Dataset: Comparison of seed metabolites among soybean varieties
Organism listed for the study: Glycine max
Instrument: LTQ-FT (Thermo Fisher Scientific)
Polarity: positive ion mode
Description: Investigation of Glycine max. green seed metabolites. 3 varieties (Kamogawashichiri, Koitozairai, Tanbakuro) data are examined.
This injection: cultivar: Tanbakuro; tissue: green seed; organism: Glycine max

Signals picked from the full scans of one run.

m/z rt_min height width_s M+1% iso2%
382.029 30.87 9.8e2 37 - -
1123.596 30.87 8.3e2 16 - -
1132.741 30.92 3.2e3 59 76 -
609.268 30.92 2.1e3 49 - -
1101.824 30.92 1.2e3 52 - -
1123.510 30.92 9.0e2 21 - -
540.947 30.96 3.1e3 42 60 -
198.185 30.96 1.3e3 97 - -
810.349 30.96 1.1e3 50 - -
715.575 30.96 1.0e3 24 - -
1045.487 31.01 1.6e3 19 64 -
470.357 31.01 1.4e3 29 - -
1119.556 31.01 1.1e3 50 - -
198.186 31.01 1.1e3 19 - -
249.206 31.05 1.8e3 86 - -
810.897 31.05 1.3e3 51 - -
610.259 31.05 1.3e3 499 - -
1124.601 31.05 8.7e2 19 - -
610.247 31.05 8.6e2 16 - -
609.295 31.09 3.5e3 232 - -
376.019 31.09 2.4e3 19 - -
1132.567 31.09 2.2e3 11 - -
974.918 31.09 1.6e3 31 - -
608.271 31.09 1.3e3 40 - -
236.180 31.09 8.7e2 21 - -
1015.409 31.14 2.2e3 11 - -
1015.447 31.14 1.5e3 11 - -
391.289 31.14 9.2e2 32 - -
1015.479 31.18 2.8e3 11 45 -
714.605 31.18 7.5e2 19 - -
377.041 31.27 2.1e3 43 - -
378.016 31.27 2.1e3 24 - -
1119.858 31.32 1.3e3 16 - -
693.449 31.32 1.2e3 54 - -
1086.557 31.36 2.6e3 18 - -
1119.779 31.36 1.8e3 23 - -
685.481 31.36 1.7e3 55 - -
974.668 31.36 1.4e3 37 152 -
716.559 31.40 2.2e3 25 - -
717.527 31.40 1.2e3 55 - -
607.266 31.40 1.2e3 23 - -
564.339 31.45 3.5e3 10 - -
1123.706 31.45 2.5e3 31 - -
714.503 31.45 1.7e3 38 - -
810.394 31.45 1.6e3 63 - -
469.354 31.49 4.7e3 59 - -
376.019 31.49 2.1e3 25 - -
376.009 31.49 9.7e2 20 - -
930.542 31.53 2.9e3 9 - -
134.541 31.60 3.8e3 6 - -
646.124 31.60 2.7e3 17 - -
702.508 31.60 1.2e3 51 - -
405.197 31.60 1.1e3 79 - -
268.573 31.64 4.1e3 9 - -
269.091 31.64 3.4e3 15 - -
134.540 31.64 3.1e3 11 - -
268.575 31.64 2.9e3 9 - -
134.537 31.64 2.9e3 9 - -
134.538 31.64 2.6e3 15 - -
376.044 31.64 2.4e3 134 - -
134.541 31.64 1.8e3 11 - -
134.537 31.64 1.6e3 13 - -
714.533 31.64 1.2e3 20 - -
1123.555 31.64 1.2e3 47 - -
537.116 31.67 4.9e3 13 - -
269.069 31.67 4.4e3 18 - -
537.126 31.67 4.0e3 13 - -
537.184 31.67 2.4e3 11 - -
646.138 31.67 2.2e3 17 - -
877.306 31.67 2.0e3 15 - -
135.041 31.67 1.9e3 11 - -
646.096 31.67 1.9e3 18 - -
644.143 31.67 1.7e3 13 - -
877.280 31.67 1.4e3 15 - -
810.349 31.67 1.3e3 53 - -
1119.607 31.67 1.1e3 13 - -
810.440 31.71 2.9e3 65 39 -
270.074 31.71 2.8e3 15 - -
893.352 31.71 2.8e3 15 - -
877.408 31.71 2.3e3 15 - -
1123.770 31.71 2.3e3 11 - -
1104.709 31.71 2.0e3 27 - -
810.962 31.71 1.7e3 144 - -
644.129 31.71 1.5e3 13 - -
379.030 31.71 1.2e3 44 - -
1123.594 31.71 1.2e3 46 - -
1124.704 31.75 3.6e3 9 - -
810.873 31.75 2.9e3 205 - -
1124.736 31.75 1.4e3 27 - -
376.019 31.78 2.1e3 15 - -
380.022 31.78 1.8e3 158 - -
715.576 31.78 1.0e3 48 - -
378.016 31.82 2.2e3 32 - -
609.229 31.90 1.4e3 52 - -
941.452 31.94 4.0e3 14 61 -
942.552 31.94 1.9e3 16 - -
542.777 31.98 2.3e3 16 - -
1086.721 31.98 2.2e3 16 - -
542.730 31.98 1.9e3 19 - -
1119.777 31.98 1.8e3 21 - -
542.787 31.98 1.8e3 14 83 -
1086.798 31.98 1.0e3 11 - -
1119.554 31.98 8.2e2 19 - -
377.046 31.98 8.0e2 26 - -
1087.609 32.02 4.9e3 16 29 -
1086.683 32.02 3.7e3 14 - -
797.446 32.02 2.9e3 9 - -
542.740 32.02 1.9e3 16 56 -
1085.337 32.02 1.8e3 11 249 -
522.362 32.02 1.5e3 41 - -
1101.642 32.02 1.3e3 9 - -
1085.411 32.05 4.5e3 16 65 29
522.356 32.05 3.7e3 39 - -
266.232 32.05 2.4e3 19 - -
398.724 32.05 2.2e3 9 - -
398.730 32.05 2.0e3 11 - -
542.781 32.05 1.4e3 24 100 -
1086.341 32.05 9.6e2 11 - -
1085.796 32.05 8.8e2 9 - -
1085.255 32.05 8.5e2 11 - -
376.019 32.09 2.4e3 37 - -
542.800 32.09 2.1e3 16 45 -
1085.719 32.09 1.7e3 14 - -
551.352 32.09 1.6e3 40 76 -
611.287 32.09 1.3e3 51 - -
378.050 32.09 1.0e3 26 - -
117.589 32.09 8.1e2 27 - -
1155.561 32.13 4.5e3 12 - -
469.362 32.13 8.8e2 30 - -
469.354 32.17 2.8e3 31 - -
715.538 32.17 1.0e3 38 - -
304.643 32.17 7.5e2 26 - -
1132.741 32.21 3.4e3 26 - -
609.295 32.21 3.1e3 60 - -
693.450 32.21 2.1e3 24 - -
304.634 32.21 1.6e3 54 - -
810.896 32.21 1.5e3 35 - -
304.640 32.21 1.3e3 103 - -
540.947 32.26 3.1e3 60 - -
714.518 32.26 2.9e3 33 52 104
235.177 32.26 2.4e3 40 - -
974.918 32.26 1.3e3 21 - -
1139.698 32.26 1.2e3 16 - -
726.508 32.26 1.2e3 28 - -
1119.857 32.26 9.6e2 24 - -
810.850 32.26 9.0e2 24 - -
686.484 32.30 1.6e3 13 - -
626.279 32.30 1.5e3 37 - -
266.232 32.30 1.4e3 19 - -
1120.691 32.30 9.8e2 26 - -
715.592 32.30 8.7e2 23 - -
1133.745 32.35 2.6e3 26 73 -
685.481 32.35 1.9e3 50 - -
188.016 32.35 9.6e2 26 - -
1139.614 32.35 9.2e2 16 - -
1118.690 32.39 3.9e3 128 - -
1117.545 32.39 3.3e3 13 53 -
540.612 32.39 3.3e3 21 - -
1117.670 32.39 2.8e3 11 - -
1118.641 32.39 2.6e3 40 - -
1118.772 32.39 2.4e3 51 79 -
709.481 32.39 2.4e3 51 45 -
1118.812 32.39 2.3e3 58 - -
714.572 32.39 2.2e3 32 - -
378.016 32.39 2.2e3 20 - -
541.281 32.39 1.8e3 31 - -
1125.685 32.39 1.6e3 16 - -
1124.709 32.39 1.3e3 16 - -
610.259 32.39 1.1e3 47 - -
810.828 32.39 1.1e3 40 - -
405.197 32.39 1.1e3 26 - -
357.267 32.44 1.1e3 11 - -
198.185 32.44 1.0e3 38 - -
738.529 32.44 9.6e2 24 - -
1104.707 32.48 1.9e3 54 - -
405.447 32.48 7.5e2 11 - -
1069.949 32.52 3.0e3 13 25 -
907.505 32.52 2.8e3 10 - -
1070.108 32.52 2.1e3 17 - -
1070.141 32.52 2.1e3 13 - -
380.026 32.52 1.2e3 43 - -
609.243 32.52 1.2e3 50 - -
1101.826 32.52 1.0e3 18 - -
761.449 32.56 4.5e3 13 56 -
1069.989 32.56 3.5e3 10 34 -
1070.382 32.56 3.0e3 13 - -
534.782 32.61 3.2e3 12 - -
743.437 32.61 2.7e3 10 - -
376.019 32.61 2.4e3 14 - -
235.187 32.61 7.5e2 18 - -
380.042 32.64 1.2e3 133 - -
534.744 32.68 2.6e3 28 68 -
1071.385 32.68 1.9e3 28 - -
1070.864 32.68 1.5e3 33 - -
377.041 32.71 2.4e3 75 - -
1072.494 32.71 2.4e3 28 - -
1072.613 32.71 2.0e3 21 - -
534.793 32.75 4.0e3 19 53 -
1070.347 32.75 3.2e3 31 38 -
535.237 32.75 2.7e3 30 - -
535.304 32.75 2.1e3 30 - -
356.487 32.75 1.4e3 17 - -
535.254 32.75 1.4e3 33 - -
356.521 32.75 1.3e3 16 75 -
356.526 32.75 1.2e3 14 - -
534.726 32.78 3.5e3 24 68 -
1070.726 32.78 3.5e3 19 51 -
1072.537 32.78 2.9e3 23 - -
1069.243 32.78 2.9e3 28 - -
1069.212 32.78 2.9e3 19 57 -
1070.759 32.78 2.6e3 26 39 -
391.284 32.78 2.4e3 73 - -
1070.790 32.78 2.0e3 26 56 -
356.506 32.78 1.8e3 30 77 -
461.737 32.78 1.8e3 8 - -
461.750 32.78 1.8e3 19 - -
356.517 32.78 1.5e3 12 63 -
1069.145 32.78 1.3e3 19 - -
1069.316 32.82 4.6e3 26 267 -
1069.280 32.82 3.2e3 28 79 -
1215.615 32.82 2.5e3 21 - -
356.510 32.82 2.2e3 12 64 -
356.503 32.82 2.1e3 19 51 -
702.507 32.82 1.9e3 66 - -
356.523 32.82 1.9e3 14 52 -
1069.179 32.82 1.7e3 23 - -
1069.826 32.82 1.6e3 33 - -
461.744 32.82 1.4e3 12 - -
356.515 32.82 1.4e3 28 - -
534.830 32.82 1.2e3 16 - -
923.384 32.82 1.2e3 8 - -
1069.019 32.82 1.1e3 14 - -
534.694 32.82 9.1e2 17 - -
534.801 32.85 3.4e3 21 - -
534.812 32.85 1.9e3 23 96 -
539.623 32.85 1.9e3 14 - -
356.492 32.85 1.6e3 16 74 -
535.322 32.85 1.4e3 10 - -
535.797 32.85 9.1e2 14 - -
1069.723 32.88 5.2e3 23 - -
534.735 32.88 3.9e3 28 25 -
1069.757 32.88 3.9e3 28 - -
534.752 32.88 3.2e3 26 - -
228.196 32.88 2.7e3 17 - -
1101.617 32.88 2.5e3 68 84 -
1070.280 32.88 2.4e3 31 70 -
1070.248 32.88 1.9e3 21 - -
249.206 32.88 1.8e3 70 - -
1072.418 32.88 1.8e3 23 - -
356.500 32.88 1.8e3 28 58 -
534.712 32.88 1.5e3 21 - -
1070.905 32.88 1.4e3 28 - -
356.496 32.88 1.3e3 14 95 -
1069.076 32.88 1.2e3 21 - -
356.529 32.88 8.9e2 12 - -
1070.318 32.92 2.9e3 28 - -
379.039 32.95 4.1e3 578 - -
382.029 32.95 1.4e3 42 - -
378.051 32.95 9.2e2 9 - -
378.016 32.99 2.7e3 15 - -
376.019 32.99 2.4e3 20 - -
610.213 32.99 9.6e2 11 - -
551.352 33.03 2.2e3 15 - -
810.828 33.03 1.1e3 35 - -
1031.543 33.07 4.3e3 10 - -
377.042 33.11 1.8e3 12 - -
726.507 33.11 1.6e3 42 - -
810.395 33.11 1.3e3 15 - -
810.350 33.11 1.2e3 38 - -
1132.742 33.15 3.5e3 43 84 -
376.053 33.15 1.3e3 39 - -
1118.690 33.20 3.8e3 40 - -
609.242 33.20 1.1e3 22 - -
236.184 33.24 2.7e3 57 - -
1102.790 33.24 1.7e3 23 - -
710.484 33.24 1.5e3 41 - -
304.641 33.24 1.4e3 40 - -
379.031 33.24 8.2e2 37 - -
740.513 33.29 1.3e3 28 - -
316.278 33.33 3.2e3 10 - -
1119.691 33.33 2.9e3 39 37 -
1025.533 33.33 2.6e3 10 - -
316.289 33.33 2.3e3 15 - -
316.280 33.33 2.0e3 10 - -
693.449 33.33 1.8e3 38 - -
1140.616 33.33 1.0e3 23 - -
1156.062 33.37 5.4e3 10 - -
1172.586 33.37 2.5e3 10 87 -
316.275 33.37 2.2e3 15 - -
715.540 33.37 1.4e3 41 - -
714.606 33.37 1.2e3 41 - -
357.268 33.37 1.1e3 23 - -
1101.828 33.37 1.1e3 33 - -
236.180 33.37 7.3e2 28 - -
1123.707 33.41 1.4e3 33 93 -
810.460 33.41 1.3e3 56 - -
1146.755 33.41 1.2e3 31 - -
810.328 33.41 1.0e3 32 - -
715.575 33.45 1.8e3 47 - -
1139.699 33.45 1.7e3 28 - -
1123.678 33.49 5.3e3 45 - -
469.354 33.49 3.4e3 46 - -
378.016 33.49 2.3e3 20 - -
1043.541 33.49 2.1e3 13 - -
541.282 33.49 1.4e3 38 - -
715.487 33.49 1.4e3 44 - -
738.548 33.49 1.2e3 20 - -
608.273 33.49 1.1e3 18 - -
188.017 33.49 1.1e3 43 - -
1118.852 33.49 1.1e3 28 - -
795.453 33.54 5.3e3 13 - -
716.523 33.54 4.1e3 46 - -
715.591 33.54 1.6e3 45 - -
610.260 33.54 1.4e3 58 - -
611.286 33.54 1.0e3 18 - -
189.015 33.54 8.3e2 28 - -
626.279 33.54 7.7e2 10 - -
540.947 33.58 3.1e3 37 - -
1070.488 33.58 2.6e3 18 - -
376.019 33.58 2.3e3 42 - -
1119.815 33.58 1.5e3 51 - -
609.319 33.58 9.9e2 31 - -
738.481 33.58 8.2e2 18 - -
266.232 33.63 3.8e3 26 - -
321.112 33.63 2.2e3 19 - -
1119.645 33.63 1.6e3 13 - -
559.342 33.63 9.8e2 16 - -
378.038 33.67 3.6e3 11 - -
378.016 33.67 2.1e3 24 - -
1101.535 33.67 1.9e3 35 - -
694.421 33.67 1.4e3 24 - -
520.280 33.67 1.3e3 29 - -
694.436 33.67 1.0e3 21 - -
249.206 33.72 5.1e3 11 - -
677.344 33.72 4.0e3 19 28 -
1047.559 33.72 3.5e3 21 87 -
1101.578 33.72 2.1e3 43 - -
519.722 33.72 2.0e3 16 63 -
520.008 33.72 2.0e3 13 - -
1039.842 33.72 1.8e3 21 172 -
907.505 33.76 5.4e3 19 51 -
762.212 33.76 5.4e3 13 49 94
515.322 33.76 3.5e3 13 - -
1039.341 33.76 3.3e3 19 102 -
893.522 33.76 3.1e3 19 - -
519.766 33.76 3.1e3 19 53 -
267.236 33.76 3.1e3 19 - -
567.405 33.76 2.8e3 11 - -
519.731 33.76 2.7e3 11 67 -
677.330 33.76 2.4e3 16 47 -
1039.771 33.76 2.3e3 11 171 -
1039.874 33.76 1.6e3 13 - -
519.789 33.76 1.5e3 13 - -
1041.105 33.76 1.5e3 19 187 -
1040.250 33.76 1.4e3 13 - -
1039.943 33.81 5.5e3 16 168 -
1039.907 33.81 5.4e3 19 176 -
1042.557 33.81 4.3e3 22 - -
1039.312 33.81 2.4e3 16 154 -
1040.711 33.81 2.0e3 13 - -
1102.643 33.81 1.7e3 32 - -
1039.215 33.81 1.4e3 11 179 -
519.772 33.81 1.3e3 16 - -
404.222 33.81 1.3e3 11 - -
266.237 33.81 1.2e3 19 - -
198.185 33.81 1.1e3 19 - -
1048.063 33.85 3.5e3 19 - -
863.515 33.85 2.7e3 13 - -
519.778 33.85 1.9e3 13 - -
519.741 33.85 1.2e3 16 - -
266.223 33.85 9.8e2 16 - -
1056.575 33.89 4.6e3 27 66 -
266.226 33.89 1.3e3 32 - -
309.998 33.89 1.1e3 24 - -
1046.556 33.94 3.7e3 21 161 -
1119.694 34.03 3.0e3 19 - -
738.487 34.03 1.4e3 24 - -
1118.854 34.03 1.2e3 40 - -
739.495 34.03 1.1e3 29 - -
739.476 34.03 9.1e2 65 - -
378.038 34.07 3.2e3 21 - -
378.016 34.07 2.3e3 33 - -
1123.733 34.07 9.9e2 33 - -
541.282 34.12 1.6e3 37 - -
559.342 34.12 8.4e2 21 - -
1009.502 34.16 3.5e3 13 - -
738.529 34.16 2.1e3 41 - -
304.641 34.16 1.5e3 24 - -
778.539 34.16 1.1e3 26 - -
224.186 34.16 1.1e3 28 - -
625.290 34.16 8.6e2 18 - -
405.197 34.16 8.5e2 30 - -
726.508 34.20 2.0e3 42 - -
1121.731 34.20 1.5e3 30 - -
1115.527 34.20 1.3e3 13 - -
609.242 34.20 1.2e3 112 45 -
610.309 34.20 9.0e2 23 - -
811.919 34.25 2.5e3 99 - -
551.352 34.25 2.3e3 36 65 -
1123.509 34.25 1.3e3 30 - -
